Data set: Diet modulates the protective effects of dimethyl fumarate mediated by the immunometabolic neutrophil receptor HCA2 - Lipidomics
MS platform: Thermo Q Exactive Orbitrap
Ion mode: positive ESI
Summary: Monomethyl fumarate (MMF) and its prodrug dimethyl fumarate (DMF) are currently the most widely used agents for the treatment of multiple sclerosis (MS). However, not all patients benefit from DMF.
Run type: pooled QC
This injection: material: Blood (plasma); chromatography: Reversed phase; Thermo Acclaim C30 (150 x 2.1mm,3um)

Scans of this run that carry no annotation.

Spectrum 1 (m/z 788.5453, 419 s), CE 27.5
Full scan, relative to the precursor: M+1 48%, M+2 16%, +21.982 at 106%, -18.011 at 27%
strong (>30%): 148.0043
medium (5-30%): 502.2623 91.9513 184.0741 395.2565
weak (<5%): 484.2523 520.2697 646.7756 146.9814 390.4464 142.0865 222.8360 124.8989 130.8437

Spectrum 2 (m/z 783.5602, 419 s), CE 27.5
strong (>30%): 184.0739 185.0773
medium (5-30%): 186.0791 91.9528 86.0967
weak (<5%): 515.4610 163.0672 177.0874

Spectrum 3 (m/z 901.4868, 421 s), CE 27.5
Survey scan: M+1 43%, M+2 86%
strong (>30%): 91.9483 91.9543 89.0598 286.9925 309.2800 133.0863 83.8802

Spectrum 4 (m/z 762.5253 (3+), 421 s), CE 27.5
strong (>30%): 309.2796
medium (5-30%): 310.2826 481.2324 184.0737 177.1115
weak (<5%): 1743.0797 624.3657 1382.7734 407.3427 406.3467 311.2856 530.7917 184.0372 204.4494

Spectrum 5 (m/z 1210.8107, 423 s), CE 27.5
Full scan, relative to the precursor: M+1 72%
strong (>30%): 259.1699
medium (5-30%): 203.1070 91.9486 91.9544
weak (<5%): 1084.1082 794.9858 202.8701 1114.3394 480.8517 174.2230 84.0786 140.9883

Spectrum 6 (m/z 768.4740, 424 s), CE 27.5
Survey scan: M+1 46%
strong (>30%): 146.9822 517.4244 641.4213 86.0967
medium (5-30%): 495.4419 700.4929 184.0742 91.9493
weak (<5%): 277.6955 703.3896 444.2977 91.9543 208.8600 179.1341

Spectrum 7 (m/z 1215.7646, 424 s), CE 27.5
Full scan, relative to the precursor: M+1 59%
strong (>30%): 1215.7806 91.9527
medium (5-30%): 486.6002 592.8500 290.4458 156.2521 175.4625

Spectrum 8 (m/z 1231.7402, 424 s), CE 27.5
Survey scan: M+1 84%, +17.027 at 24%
strong (>30%): 1231.7399 91.9498 251.7801 533.3080 846.1010 155.8334 797.1994 122.0623 353.0911

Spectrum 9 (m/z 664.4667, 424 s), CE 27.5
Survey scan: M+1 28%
strong (>30%): 540.4757 91.9508
medium (5-30%): 146.9824 496.2714 648.5700 416.2254 234.9065 101.0492 51.9365

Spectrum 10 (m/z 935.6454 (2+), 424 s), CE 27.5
strong (>30%): 309.2791 307.2641
medium (5-30%): 133.0862 415.6033 782.7706 757.5913 442.4651 193.7009

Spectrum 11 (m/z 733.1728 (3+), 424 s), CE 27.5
strong (>30%): 309.2799
medium (5-30%): 184.0748 2082.0710 1073.1047 1230.7886 432.1585 713.6887 310.2868 439.8284 343.0147 231.1429 157.6400

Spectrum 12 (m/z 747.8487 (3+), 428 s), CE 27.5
strong (>30%): 309.2794 184.0738
medium (5-30%): 310.2831
weak (<5%): 1538.7562 177.1126 1527.4944 573.5837 1474.8890 833.6447 799.3193 864.0213 1105.9850 585.4124 384.1310

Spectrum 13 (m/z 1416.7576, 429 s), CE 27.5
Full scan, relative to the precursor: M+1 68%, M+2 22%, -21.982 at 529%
strong (>30%): 1087.6984
medium (5-30%): 352.0611 160.3929 200.3527 178.4276 143.7505 102.3195 155.3630 111.3968

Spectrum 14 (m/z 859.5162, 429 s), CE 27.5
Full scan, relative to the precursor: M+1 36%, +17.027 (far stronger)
strong (>30%): 540.4751 664.4656 91.9494
medium (5-30%): 86.0967 146.9825 184.0740 815.5910 178.9570 603.6297

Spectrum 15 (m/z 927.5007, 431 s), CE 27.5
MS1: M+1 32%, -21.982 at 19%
strong (>30%): 664.4689 540.4758 91.9532 723.5396
medium (5-30%): 286.9919 146.9824 741.4618 237.7922 537.9639 118.0178 200.1116 100.0249 110.1078

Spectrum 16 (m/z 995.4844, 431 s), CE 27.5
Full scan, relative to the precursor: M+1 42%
strong (>30%): 664.4651 540.4722 91.9494 91.9546 86.0967 420.4235 681.6017 478.7786 328.9108
medium (5-30%): 844.1885 86.8981 244.9981 426.1145 173.8316

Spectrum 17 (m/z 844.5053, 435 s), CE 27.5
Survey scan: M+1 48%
strong (>30%): 593.4561 146.9821 86.0967 717.4457
medium (5-30%): 184.0740 776.5236 571.4724 285.2449 65.9391 91.9490
weak (<5%): 570.5171 91.9546 689.1520 151.8728

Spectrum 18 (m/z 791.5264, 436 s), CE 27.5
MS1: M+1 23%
strong (>30%): 540.4766 664.4686
medium (5-30%): 86.0967 146.9823 91.9537 723.5413 60.0527 744.5593 210.1340 782.4593 370.3105

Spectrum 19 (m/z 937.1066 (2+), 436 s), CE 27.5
strong (>30%): 309.2803 133.0858
medium (5-30%): 310.2841 669.4922 843.2973 670.3352 227.3116 177.1113 234.5906 163.6788 201.7269 184.2733 141.8960 147.6091

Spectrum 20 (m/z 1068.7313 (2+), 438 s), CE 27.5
strong (>30%): 309.2793
medium (5-30%): 310.2822 184.0735 1846.7323 1479.6753 251.3952 223.4190 202.0124 283.9922 179.4632 155.0310

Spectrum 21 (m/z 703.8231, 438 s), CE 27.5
strong (>30%): 184.0739
medium (5-30%): 185.0776 186.0785 309.2805 86.0966
weak (<5%): 89.0599 91.9485 91.9546 125.0003 278.1910 133.0863 60.0812 224.8908

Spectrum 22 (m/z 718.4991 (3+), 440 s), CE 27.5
strong (>30%): 309.2792
medium (5-30%): 310.2829 1395.2245 2052.7778 184.0752 320.3669
weak (<5%): 535.0174 898.2287 186.9404 305.2128 230.0520 207.0116 152.8316

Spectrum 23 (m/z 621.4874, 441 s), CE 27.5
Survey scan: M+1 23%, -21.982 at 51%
strong (>30%): 91.9482 91.9547 340.9223 97.1011 374.2814 81.0702 122.8297 229.7915 333.2771 247.1033
medium (5-30%): 85.8851 50.0457

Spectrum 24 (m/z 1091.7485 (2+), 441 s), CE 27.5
strong (>30%): 309.2799 310.2847
medium (5-30%): 941.0119 1573.7773 1106.4116 1364.5006 419.2895 457.8474 452.8582 203.2320 159.8675

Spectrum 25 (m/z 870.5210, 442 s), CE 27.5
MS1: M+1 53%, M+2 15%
strong (>30%): 619.4721 146.9823
medium (5-30%): 86.0967 743.4655 91.9526 802.5412 597.4899 311.2592
weak (<5%): 309.2788 89.0598 439.2292 162.9556 389.9152 239.0831

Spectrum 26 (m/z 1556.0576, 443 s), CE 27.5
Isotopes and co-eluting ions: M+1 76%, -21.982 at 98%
strong (>30%): 146.9821 619.4711 1252.2050 541.4891 263.2430 177.7731 231.9974

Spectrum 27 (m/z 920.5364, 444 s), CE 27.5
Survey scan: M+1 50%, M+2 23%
strong (>30%): 669.4874 146.9821
medium (5-30%): 86.0967 793.4789 852.5526 647.5042
weak (<5%): 91.9531 489.2394 81.0702 361.2749 89.0600 91.9480 564.8085 67.0546

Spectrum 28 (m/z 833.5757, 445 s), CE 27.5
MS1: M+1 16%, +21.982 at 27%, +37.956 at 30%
strong (>30%): 184.0739 185.0774
medium (5-30%): 186.0783 86.0966
weak (<5%): 91.9524 187.0814 125.0003 87.1001 60.0811

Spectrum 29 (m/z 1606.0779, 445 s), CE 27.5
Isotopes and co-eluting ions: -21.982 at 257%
strong (>30%): 669.4941 1445.1398 946.8424 1065.9366 593.4628 419.1203 679.4878 367.4351 556.2769 256.9132
medium (5-30%): 167.7564 159.2646 145.2745 149.4917

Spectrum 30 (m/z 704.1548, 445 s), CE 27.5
strong (>30%): 184.0740
weak (<5%): 86.0967 309.2795 185.0777 89.0599 186.0789

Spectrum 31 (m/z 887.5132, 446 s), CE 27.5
strong (>30%): 619.4692 91.9498 146.9826 86.0967
medium (5-30%): 743.4522 91.9550 316.2924 474.4712 236.9187 178.9188 101.0770 130.8423 117.0815

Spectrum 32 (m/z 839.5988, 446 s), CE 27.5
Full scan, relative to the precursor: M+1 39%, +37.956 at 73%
strong (>30%): 184.0740 91.9541 91.9482 420.3131
medium (5-30%): 454.3722 303.3451 228.9737 328.8682 348.6689 101.0232

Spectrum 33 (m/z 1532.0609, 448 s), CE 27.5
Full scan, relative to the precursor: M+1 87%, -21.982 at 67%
strong (>30%): 619.4704 146.9822 569.4564 743.4557 693.4435
medium (5-30%): 752.5212 802.5278 547.4733 829.2723 184.0741 1520.1647 245.5971 1247.4597 338.1901

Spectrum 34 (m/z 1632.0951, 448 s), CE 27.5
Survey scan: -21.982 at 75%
strong (>30%): 669.4879 670.4932 619.4747 146.9815 620.4698 793.4813 1376.2589 569.4608 737.7716
medium (5-30%): 189.5995 191.8626 134.9252 178.4369 138.5659

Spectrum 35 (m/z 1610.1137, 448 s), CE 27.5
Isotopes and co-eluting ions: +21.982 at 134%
strong (>30%): 184.0738
medium (5-30%): 1578.0857 665.1439 578.7354 698.2585 775.4868 651.3389 255.6743
weak (<5%): 438.4410 332.4697 277.1712 174.5073 120.8570 161.4514

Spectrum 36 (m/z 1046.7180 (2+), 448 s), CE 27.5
strong (>30%): 309.2793
medium (5-30%): 310.2827 1079.2688 1168.0146 1648.6565 867.9103 683.5861 670.5124 860.5366 576.5938 390.6260 177.1119 396.2130 265.0448

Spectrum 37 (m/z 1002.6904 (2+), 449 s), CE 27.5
strong (>30%): 309.2793
medium (5-30%): 310.2834 989.2105 1028.6295 1127.7937 858.2766 1046.6224 355.1234 177.1125 211.8179
weak (<5%): 209.3065

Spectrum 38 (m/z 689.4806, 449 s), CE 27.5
strong (>30%): 184.0739
medium (5-30%): 309.2796 91.9508 89.0600 133.0865
weak (<5%): 310.2848 652.2281 308.9182 205.2532 51.9054

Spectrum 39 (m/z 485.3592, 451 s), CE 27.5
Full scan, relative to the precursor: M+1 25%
strong (>30%): 485.3646 91.9502 219.0636
medium (5-30%): 62.0196 75.8742 84.9120 98.0580 266.8990 54.0353

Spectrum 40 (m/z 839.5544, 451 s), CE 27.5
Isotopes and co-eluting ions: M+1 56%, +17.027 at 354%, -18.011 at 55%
strong (>30%): 91.9539 184.0744 732.0389 828.7794 366.1975 211.2331 146.9824 541.5067 198.8374 406.4247 143.1406

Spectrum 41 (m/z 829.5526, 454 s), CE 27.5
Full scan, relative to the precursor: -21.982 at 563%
strong (>30%): 146.9822 646.4913 184.0739 86.0967
medium (5-30%): 624.5084 645.4843 770.4777 147.9856 337.2749
weak (<5%): 91.9486 87.1000 829.5535 95.0861 81.0701

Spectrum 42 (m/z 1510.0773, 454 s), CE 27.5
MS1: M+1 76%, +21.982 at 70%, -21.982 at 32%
strong (>30%): 184.0739 146.9823
medium (5-30%): 569.4567 570.4630 595.4686 1342.8560 1257.5159 596.4675 236.4405 312.4983 271.4368 470.3424 194.2653 275.4546

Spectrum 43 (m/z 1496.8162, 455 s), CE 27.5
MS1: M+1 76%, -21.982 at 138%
strong (>30%): 1189.7352
medium (5-30%): 1005.0087 146.9823 184.0733 819.0659 787.7402 922.1800 939.3239 217.0106 300.0635 395.1573

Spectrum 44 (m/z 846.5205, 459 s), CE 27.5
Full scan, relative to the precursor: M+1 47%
strong (>30%): 146.9822 595.4716 86.0967 719.4629
medium (5-30%): 778.5369 573.4891 91.9508
weak (<5%): 595.3755 465.2407 164.9546 162.9569 79.9402 123.1169 95.0858

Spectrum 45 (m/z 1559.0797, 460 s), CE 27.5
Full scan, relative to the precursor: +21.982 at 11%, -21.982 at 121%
strong (>30%): 146.9821 645.4876 595.4731 569.4571 646.4940 619.4753 719.4672
medium (5-30%): 570.4587 828.5582 184.0739 769.4879 596.4806 611.1655 619.3763

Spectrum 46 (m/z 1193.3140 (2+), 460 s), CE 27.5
strong (>30%): 645.4871 646.4943 719.4641 595.4753
medium (5-30%): 769.4789 778.5309 828.5596 619.4742 752.5269 802.5275 569.4583 620.4780 460.1098 932.2342

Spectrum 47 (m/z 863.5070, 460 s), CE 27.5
strong (>30%): 595.4709 146.9826 91.9501 86.0969 719.4570
medium (5-30%): 504.4162 528.1354 333.9432 189.0604 309.2786 636.4638 278.8418 66.0827

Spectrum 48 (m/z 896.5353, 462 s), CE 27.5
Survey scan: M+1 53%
strong (>30%): 645.4870 146.9821
medium (5-30%): 769.4783 86.0966 828.5511 623.5054
weak (<5%): 337.2762 91.9495 489.2405 95.0860 81.0702 67.0546 203.1809

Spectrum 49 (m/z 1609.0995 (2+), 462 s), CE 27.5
strong (>30%): 645.4871 828.5552 769.4816 595.4736
medium (5-30%): 778.5399 646.4935 619.4709 829.5577 743.4673 620.4746 719.4586 802.5461 2436.7490 2392.5449

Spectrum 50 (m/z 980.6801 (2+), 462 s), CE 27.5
strong (>30%): 309.2793
medium (5-30%): 1287.5702 1666.7694 781.6268
weak (<5%): 725.0702 512.5182 285.0648 310.2843 184.0738 257.1954 288.6694 211.5514 139.9066

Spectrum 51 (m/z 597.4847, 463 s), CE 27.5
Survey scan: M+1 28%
strong (>30%): 91.9539 95.0860 91.9482 81.0704 69.0705 582.1448 329.8819 348.2628 97.1016 155.1242 126.9072 83.0857

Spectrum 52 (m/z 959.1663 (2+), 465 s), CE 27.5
strong (>30%): 309.2797
medium (5-30%): 310.2846 133.0858 298.8571
weak (<5%): 583.2810 645.4833 228.0520 434.0662 387.6747 244.3415 162.1301 151.1483 161.4358 203.0512

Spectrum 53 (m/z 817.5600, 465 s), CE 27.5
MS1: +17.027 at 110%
strong (>30%): 91.9515 184.0739
medium (5-30%): 507.6585 507.7343 418.3178 808.3555 474.2850 757.9035 327.0073 272.9351 325.0586 131.1126 58.0483 64.9660

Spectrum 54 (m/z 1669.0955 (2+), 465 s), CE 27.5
strong (>30%): 645.4836 828.5573 769.4844 646.4956 3326.2500 829.5554 778.5529 1663.4652 2422.7004
medium (5-30%): 508.4284 449.9372

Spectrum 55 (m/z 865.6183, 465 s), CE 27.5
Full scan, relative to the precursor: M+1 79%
strong (>30%): 91.9522 184.0741
medium (5-30%): 742.7740 380.7116 185.0397 533.1754 159.8348

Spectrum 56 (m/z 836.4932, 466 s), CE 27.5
strong (>30%): 146.9824 595.4700 184.0740 91.9537 719.4617
medium (5-30%): 182.0601 364.2469 151.8559 167.1071 86.0969

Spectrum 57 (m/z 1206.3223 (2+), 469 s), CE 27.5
strong (>30%): 645.4866 646.4844 595.4711 828.5520
medium (5-30%): 769.4811 596.4760 770.4894 829.5519 779.5532 778.5461 961.3736 448.3247 803.6768 647.4922

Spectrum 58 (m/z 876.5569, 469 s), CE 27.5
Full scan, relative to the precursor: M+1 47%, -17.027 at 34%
strong (>30%): 91.9515
medium (5-30%): 455.9549 731.9579 785.0800 316.7602 230.9702

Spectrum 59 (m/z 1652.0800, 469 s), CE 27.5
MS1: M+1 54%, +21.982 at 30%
strong (>30%): 595.4737 645.4832 828.5570 778.5468 1110.3977 612.2338 146.9818 538.4578 251.8857 129.2180

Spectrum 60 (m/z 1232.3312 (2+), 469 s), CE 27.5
strong (>30%): 645.4882 646.4849 769.4860 829.5744 828.5571
medium (5-30%): 2248.7986 1286.7982 417.8060 432.5709 253.0676 226.7879 232.9501

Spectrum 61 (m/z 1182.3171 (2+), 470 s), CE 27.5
strong (>30%): 595.4759 596.4790 645.4886 719.4600 778.5405 779.5368 1166.1451 573.4965
medium (5-30%): 366.1551 405.0440 219.2269 312.1223 173.9230

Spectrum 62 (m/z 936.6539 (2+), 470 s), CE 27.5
strong (>30%): 309.2794
medium (5-30%): 133.0860 722.2777 574.1974 366.6446
weak (<5%): 290.6018 193.4022 169.9273 129.5977 154.9615 144.1318

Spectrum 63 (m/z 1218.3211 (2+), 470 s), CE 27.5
strong (>30%): 645.4915 828.5533 619.4706 769.4850
medium (5-30%): 646.4922 2304.0820 2261.8342 1466.6931 829.5637 1831.2627 869.0582 234.6705 215.0041

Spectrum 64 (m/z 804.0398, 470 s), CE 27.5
strong (>30%): 184.0739 146.9822
medium (5-30%): 620.4756 86.0967 621.4853
weak (<5%): 619.4683 91.9501 744.4656 598.4929 599.5026 95.0860 147.9861 185.0772 313.2738

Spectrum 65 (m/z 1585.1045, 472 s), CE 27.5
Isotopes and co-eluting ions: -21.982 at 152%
strong (>30%): 184.0739 621.4859 146.9823
medium (5-30%): 745.4766 804.5547 599.5063 646.4872 596.4755 622.4944 620.4779 595.4742 619.4794 198.0901 1447.5779

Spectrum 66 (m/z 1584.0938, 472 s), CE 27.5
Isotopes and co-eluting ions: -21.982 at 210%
strong (>30%): 619.4708 146.9818 645.4872 621.4836 595.4729 743.4685 745.4775 769.4772
medium (5-30%): 719.4578 802.5424 184.0739 804.5510 306.1239 459.2112

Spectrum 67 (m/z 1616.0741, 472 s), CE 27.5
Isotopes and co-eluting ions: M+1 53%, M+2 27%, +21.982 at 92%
strong (>30%): 184.0738
medium (5-30%): 185.0772 757.5768 756.5579 1184.0397 901.2393 1221.5291
weak (<5%): 583.3201 330.0541 911.5519 424.5223 328.8513 241.6456 125.0003

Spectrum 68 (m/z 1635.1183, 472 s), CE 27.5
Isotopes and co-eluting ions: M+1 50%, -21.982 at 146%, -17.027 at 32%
strong (>30%): 645.4891 146.9815 621.4849 646.4849 769.4855 843.1284 770.4833 595.4731
medium (5-30%): 619.4764 485.5929 1295.7888 778.2662 184.0741 261.1953

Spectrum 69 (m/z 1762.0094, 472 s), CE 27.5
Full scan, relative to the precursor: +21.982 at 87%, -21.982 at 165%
strong (>30%): 286.9914 903.4971
medium (5-30%): 386.9670 146.9821 277.3383 302.8603 190.4486

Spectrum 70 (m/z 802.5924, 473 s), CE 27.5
strong (>30%): 619.4717 146.9822 86.0967 184.0739
medium (5-30%): 743.4651 597.4912 313.2743
weak (<5%): 487.2230 95.0858 81.0701 71.0858 67.0545 619.3680 93.0701

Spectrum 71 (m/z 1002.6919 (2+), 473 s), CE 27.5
strong (>30%): 309.2808
medium (5-30%): 1497.5251 1671.4236 974.3843 513.7912 700.7747 950.0905 563.9987 747.5453 169.6993 662.0697 284.3281 194.7030 216.9840

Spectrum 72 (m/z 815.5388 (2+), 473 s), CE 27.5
strong (>30%): 184.0738
medium (5-30%): 632.4783 1565.2189 618.0491 212.7059 174.1896 172.7773 151.2687
weak (<5%): 112.9682

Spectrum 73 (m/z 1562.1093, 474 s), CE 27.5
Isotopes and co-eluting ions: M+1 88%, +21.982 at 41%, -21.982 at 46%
strong (>30%): 184.0739
medium (5-30%): 146.9822
weak (<5%): 621.4892 780.5532 596.4747 595.4749 622.4910 198.0891 125.0003 720.4698 782.5717 745.4882 623.4954 747.4871

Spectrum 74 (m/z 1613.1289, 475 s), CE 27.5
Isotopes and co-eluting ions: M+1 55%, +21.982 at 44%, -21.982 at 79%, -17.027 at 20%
strong (>30%): 184.0740
medium (5-30%): 146.9819 621.4915 622.4907 646.4935 1495.6923 185.0766 407.9527
weak (<5%): 379.4942 320.8130 177.3387 229.3209 124.9999 150.7847

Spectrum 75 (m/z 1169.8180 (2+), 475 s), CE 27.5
strong (>30%): 2237.2095 1946.4229 595.4731 719.4694 770.8580 359.6749 226.3608 198.9795 238.0036 303.6013 198.7714

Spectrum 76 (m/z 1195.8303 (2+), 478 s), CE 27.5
strong (>30%): 621.4870 804.5529 745.4804 622.4908
medium (5-30%): 805.5553 599.5039 746.4830 600.5125
weak (<5%): 465.2414 198.0900 623.4985 599.5920 524.3160 1586.0781

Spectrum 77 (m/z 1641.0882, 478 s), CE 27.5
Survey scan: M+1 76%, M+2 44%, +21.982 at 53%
strong (>30%): 184.0739
weak (<5%): 621.4874 782.5759 125.0004 146.9816 185.0771 805.5593 184.0980 498.3851 599.5168 622.4868 462.1803 453.5660 406.7411

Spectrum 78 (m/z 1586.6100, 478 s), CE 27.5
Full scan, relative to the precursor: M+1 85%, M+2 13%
strong (>30%): 621.4871 146.9822 745.4801 804.5538
medium (5-30%): 599.5055 622.4895 184.0741 805.5583 746.4846 198.0894
weak (<5%): 465.2395 600.5084 263.2371 502.3297

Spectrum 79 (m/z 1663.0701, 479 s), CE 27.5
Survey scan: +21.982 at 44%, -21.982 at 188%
strong (>30%): 621.4858 184.0739 146.9819 745.4789 622.4919
medium (5-30%): 804.5554 805.5662 599.5095 746.4871 595.4680 645.4903 349.6979 1399.8488 537.4564

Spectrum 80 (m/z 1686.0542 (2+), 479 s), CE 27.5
strong (>30%): 621.4877 804.5523 745.4765 622.4922
medium (5-30%): 805.5576 719.4638 746.4918 2140.8005 599.5032 1506.9130 637.5358 479.4809 673.0104 271.3730

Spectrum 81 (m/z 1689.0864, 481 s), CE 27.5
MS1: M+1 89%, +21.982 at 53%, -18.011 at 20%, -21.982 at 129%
strong (>30%): 621.4870 745.4805 146.9822 184.0732
medium (5-30%): 599.5054 804.5511 622.4973 1120.9249 487.9363 402.1295 304.2491 277.8648 231.3518 212.4704

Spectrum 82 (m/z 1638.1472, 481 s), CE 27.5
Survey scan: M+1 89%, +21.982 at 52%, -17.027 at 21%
strong (>30%): 184.0738
medium (5-30%): 621.4885 146.9817 622.4913
weak (<5%): 794.4397 1572.6531 745.4818 804.5678 426.4211 621.6003 365.7980 578.0948 272.8505 158.9689

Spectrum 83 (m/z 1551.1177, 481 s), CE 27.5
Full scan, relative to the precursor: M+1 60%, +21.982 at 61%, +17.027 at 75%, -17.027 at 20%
strong (>30%): 184.0740
medium (5-30%): 185.0766
weak (<5%): 713.9459 198.0898 589.8709 204.8548 497.2920 377.1771 297.8442 245.9948 210.8667 147.6128 125.0003

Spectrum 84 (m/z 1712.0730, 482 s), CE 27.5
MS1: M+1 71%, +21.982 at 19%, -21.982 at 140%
strong (>30%): 621.4856 146.9818 745.4868 622.4925
medium (5-30%): 804.5513 599.5054 777.1583 688.0829 1155.3472 556.3908 184.0735 216.2482 257.6905 205.7929

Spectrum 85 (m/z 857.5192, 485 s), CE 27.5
strong (>30%): 184.0740
medium (5-30%): 283.0198 185.0775
weak (<5%): 86.0966 125.0002 575.5058 60.0812

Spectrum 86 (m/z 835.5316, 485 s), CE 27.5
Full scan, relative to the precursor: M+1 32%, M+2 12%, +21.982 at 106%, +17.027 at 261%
strong (>30%): 184.0739 185.0773
medium (5-30%): 186.0784 91.9495
weak (<5%): 575.5073 86.0966 95.0862 125.0000 388.4242 821.6382 653.3140 159.8096 81.0697 60.0812

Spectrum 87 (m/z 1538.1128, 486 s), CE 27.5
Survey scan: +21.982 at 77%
strong (>30%): 184.0740
weak (<5%): 912.4099 310.6205 223.6080 309.9730 312.0747

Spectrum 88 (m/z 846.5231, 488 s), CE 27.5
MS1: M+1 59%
strong (>30%): 146.9822 595.4691 86.0968 91.9505 719.4601
medium (5-30%): 778.5344 222.0151 184.0737 573.4869 741.8324 384.3528 688.0654 832.0608 565.4845

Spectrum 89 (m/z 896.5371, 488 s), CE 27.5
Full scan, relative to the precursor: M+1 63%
strong (>30%): 645.4890 146.9821
medium (5-30%): 91.9517 769.4800 86.0970 619.5900 828.5439 425.1298 849.6254 805.4362 601.4529 211.9640

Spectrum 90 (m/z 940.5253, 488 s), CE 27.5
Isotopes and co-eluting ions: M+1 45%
strong (>30%): 621.4877 146.9820 91.9491 86.0967 804.5452
medium (5-30%): 745.4738 599.5014 91.9553 223.8715

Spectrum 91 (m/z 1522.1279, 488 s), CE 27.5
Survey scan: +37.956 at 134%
strong (>30%): 146.9823 621.4869 805.5659 746.4700 622.4908 1200.7363 1139.3447 255.7477 205.2904 214.0479 130.0358
